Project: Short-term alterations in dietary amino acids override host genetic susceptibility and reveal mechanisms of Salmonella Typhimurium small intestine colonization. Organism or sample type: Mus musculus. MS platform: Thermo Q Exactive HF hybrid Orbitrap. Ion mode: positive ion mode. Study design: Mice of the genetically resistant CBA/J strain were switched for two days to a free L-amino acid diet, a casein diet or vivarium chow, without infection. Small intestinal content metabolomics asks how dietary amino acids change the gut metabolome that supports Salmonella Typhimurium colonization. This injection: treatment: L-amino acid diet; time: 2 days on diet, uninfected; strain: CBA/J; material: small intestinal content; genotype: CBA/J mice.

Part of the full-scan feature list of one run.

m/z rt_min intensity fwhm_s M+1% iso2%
158.9642 6.21 5.5e6 3 - -
362.9262 6.21 4.1e6 4 6 -
126.0219 6.22 1.6e7 2 - -
90.9770 6.23 1.3e7 2 1 1
169.9859 6.23 1.1e7 2 - -
148.0039 6.23 4.7e6 2 - -
305.9607 6.24 4.2e6 4 5 4
148.0040 6.25 5.8e6 1 - -
90.9770 6.26 7.5e6 2 - -
126.0220 6.27 2.3e7 1 2 5
126.0219 6.27 2.4e7 2 2 -
126.0220 6.30 2.0e7 1 - -
126.0220 6.31 1.5e7 1 - -
389.1317 6.38 4.0e6 10 19 -
350.1209 6.41 1.9e7 11 - -
116.0705 6.42 5.6e6 2 - -
417.2455 6.43 6.8e6 5 18 5
187.1078 6.43 6.8e6 7 9 -
367.1499 6.45 1.9e7 9 19 2
203.0526 6.45 1.3e7 5 7 1
310.1284 6.46 1.6e7 8 16 1
328.1389 6.46 9.4e7 9 17 -
570.3245 6.48 4.1e6 6 24 -
153.1585 6.50 4.5e6 3 7 -
460.2765 6.54 5.8e6 6 23 -
637.8664 6.57 1.3e7 6 76 -
477.3052 6.60 5.1e6 5 51 -
203.0527 6.63 1.8e7 4 7 1
294.1546 6.65 1.5e8 9 13 -
276.1442 6.65 3.6e7 9 13 1
316.1367 6.67 8.5e6 21 - -
187.1078 6.73 2.4e7 6 - -
230.0959 6.73 5.5e6 5 10 4
346.0910 6.76 3.3e7 7 12 1
261.1445 6.77 1.4e7 5 - -
387.2965 6.77 1.1e7 5 22 2
201.9839 6.78 6.3e6 1 - -
201.9839 6.80 1.3e7 1 - -
201.9839 6.84 1.9e7 3 3 10
312.1111 6.87 1.5e7 9 12 5
295.1289 6.92 6.9e6 5 16 1
132.0768 6.92 4.2e6 1 - -
132.0768 6.94 1.7e7 1 - -
132.0768 6.96 8.1e7 1 - -
132.0767 6.98 2.4e8 2 - -
132.0767 7.01 2.7e8 1 - -
292.2018 7.01 3.9e7 7 17 1
423.2712 7.02 5.2e6 4 21 3
132.0767 7.02 3.0e8 2 - -
263.1462 7.03 2.6e7 5 9 -
132.0767 7.04 2.9e8 2 5 -
90.0553 7.05 1.3e7 2 - -
132.0768 7.06 2.4e8 2 - -
132.0768 7.08 1.8e8 1 0 -
280.1391 7.08 2.7e7 2 - -
90.0553 7.09 5.8e7 2 - -
133.0802 7.09 8.0e6 1 - -
632.3766 7.11 5.4e6 5 34 6
534.8061 7.11 6.4e6 5 53 -
90.0553 7.12 8.0e7 2 4 -
312.1111 7.12 1.7e7 12 12 -
189.1235 7.14 6.8e6 2 - -
90.0553 7.15 4.8e7 2 - -
342.1659 7.15 6.9e6 6 - -
189.1235 7.16 7.8e6 2 9 -
281.1424 7.16 9.2e6 6 - -
262.1286 7.17 1.9e7 5 - -
640.4393 7.20 4.8e6 5 36 7
280.1391 7.20 7.5e7 7 - -
262.1286 7.23 2.3e7 4 - -
472.3244 7.24 8.7e6 5 22 4
217.1184 7.26 6.8e6 2 - -
401.2872 7.27 4.9e6 6 19 2
217.1184 7.29 8.5e6 3 11 -
247.1290 7.35 7.1e6 5 12 -
302.1211 7.35 5.0e6 21 12 -
120.0655 7.35 1.3e7 1 - -
280.1390 7.39 1.1e8 12 12 -
269.1608 7.39 1.0e7 5 13 -
120.0655 7.40 5.6e7 2 - -
102.0551 7.40 8.4e6 2 6 -
262.1286 7.40 3.1e7 11 12 1
74.0600 7.41 7.9e6 6 4 -
966.5890 7.41 6.0e6 4 - -
120.0656 7.41 5.6e7 2 5 1
102.0551 7.41 8.7e6 3 6 -
292.2019 7.42 9.5e6 6 17 1
112.0505 7.42 4.9e6 2 - -
120.0655 7.42 5.5e7 4 5 -
279.1010 7.42 6.1e6 5 12 -
966.0876 7.42 5.5e6 5 60 -
112.0505 7.44 7.1e6 2 - -
322.0799 7.45 1.0e7 5 11 -
373.2809 7.47 6.3e6 6 - -
249.6737 7.47 4.8e6 6 - -
498.3400 7.47 1.9e7 6 25 3
76.0395 7.49 8.7e6 5 3 -
278.1235 7.51 1.1e8 24 12 1
260.1130 7.51 1.9e7 28 - -
416.2868 7.61 5.8e6 5 21 -
362.0860 7.64 8.8e6 5 13 2
387.2714 7.70 9.5e6 5 18 2
359.2401 7.71 1.3e7 5 - -
300.1054 7.75 4.3e6 18 13 -
147.0765 7.76 4.9e6 2 - -
278.1234 7.77 8.0e7 2 - -
147.0765 7.77 1.4e7 1 - -
130.0500 7.78 1.3e7 1 - -
148.0605 7.78 9.4e6 1 - -
203.1027 7.78 4.5e6 1 - -
472.7693 7.79 5.2e6 7 50 -
147.0764 7.79 5.6e7 1 - -
84.0448 7.79 9.2e6 1 - -
278.1233 7.80 7.5e7 2 - -
130.0499 7.80 4.4e7 1 - -
148.0604 7.80 4.1e7 1 - -
203.1027 7.81 7.8e6 4 10 -
84.0448 7.81 2.8e7 2 - -
147.0764 7.82 1.2e8 1 - -
148.0604 7.82 1.1e8 1 0 -
84.0448 7.82 2.5e7 1 - -
148.0604 7.83 1.7e8 1 - -
130.0499 7.83 1.4e8 3 0 -
84.0449 7.84 3.7e7 1 - -
147.0764 7.85 1.5e8 3 5 1
131.0533 7.85 9.4e6 6 3 -
130.0499 7.86 1.6e8 3 0 -
84.0448 7.86 4.2e7 2 5 -
102.0551 7.86 9.8e6 3 5 -
148.0604 7.86 2.3e8 4 6 1
84.0448 7.86 4.3e7 2 5 -
359.2651 7.88 5.4e6 6 22 2
148.0796 7.89 8.4e6 4 2 -
244.1292 7.89 9.5e6 4 11 -
106.0499 7.90 2.1e7 2 - -
84.0448 7.90 3.3e7 3 - -
416.2865 7.91 4.0e6 5 - -
106.0499 7.91 2.8e7 1 - -
258.1101 7.92 5.5e7 1 - -
288.2029 7.93 5.9e6 4 13 -
361.1980 7.93 6.0e6 4 19 2
832.4174 7.93 5.2e6 4 80 -
258.1100 7.94 2.0e8 1 - -
106.0499 7.94 3.8e7 1 3 1
622.7987 7.95 5.6e6 5 64 -
106.0499 7.96 3.8e7 4 - -
258.1100 7.97 3.4e8 5 9 -
515.2131 7.99 9.9e6 4 16 3
130.0500 7.99 4.4e6 4 - -
133.0608 7.99 1.6e7 2 - -
280.0920 7.99 4.0e6 6 - -
133.0608 8.04 3.2e7 3 5 1
133.0608 8.04 3.0e7 1 5 1
322.1874 8.04 7.8e6 5 17 -
133.0608 8.06 2.6e7 2 - -
260.1969 8.06 7.8e6 5 13 -
361.1828 8.07 2.3e7 4 15 -
398.2399 8.12 6.8e6 6 38 -
319.1401 8.13 4.4e6 5 - -
288.2030 8.15 1.8e7 5 14 -
176.1031 8.16 7.0e6 2 - -
159.0765 8.18 4.2e6 5 - -
437.2508 8.18 1.3e7 8 21 3
264.1078 8.19 4.8e6 3 - -
255.1452 8.20 9.1e6 5 13 -
264.1078 8.24 6.2e6 3 - -
274.2125 8.25 4.1e6 5 13 -
216.0633 8.26 6.5e6 2 7 -
180.0867 8.26 5.1e6 2 - -
331.2339 8.26 1.3e7 5 16 1
294.1813 8.27 6.0e6 5 16 -
219.0977 8.27 5.6e6 5 10 -
216.0633 8.28 8.1e6 2 - -
532.2881 8.28 1.3e7 4 26 4
180.0868 8.28 6.6e6 2 - -
359.2401 8.28 6.2e6 5 17 -
317.2184 8.30 6.2e6 2 - -
317.2184 8.32 6.9e6 3 15 -
345.2245 8.32 4.5e6 6 13 -
264.1078 8.32 8.3e6 5 - -
264.1078 8.35 8.8e6 2 - -
288.2030 8.35 1.9e7 5 13 -
260.1970 8.38 1.1e7 4 14 -
134.0448 8.41 1.7e7 1 - -
151.6257 8.41 7.6e6 2 - -
359.2401 8.42 6.1e6 5 - -
88.0397 8.43 6.4e6 1 - -
203.1504 8.43 1.0e7 5 9 -
188.1759 8.43 5.7e6 7 10 -
134.0448 8.43 7.8e7 1 - -
151.6257 8.43 9.0e6 1 17 -
282.1183 8.45 9.2e7 8 11 1
252.1078 8.45 1.2e7 3 - -
264.1078 8.45 2.4e7 5 12 -
374.2396 8.46 7.1e6 5 18 -
134.0448 8.46 1.2e8 3 4 1
88.0397 8.46 1.6e7 5 - -
116.0342 8.46 9.1e6 2 5 -
135.0481 8.46 5.6e6 5 19 -
74.0236 8.46 5.7e6 4 - -
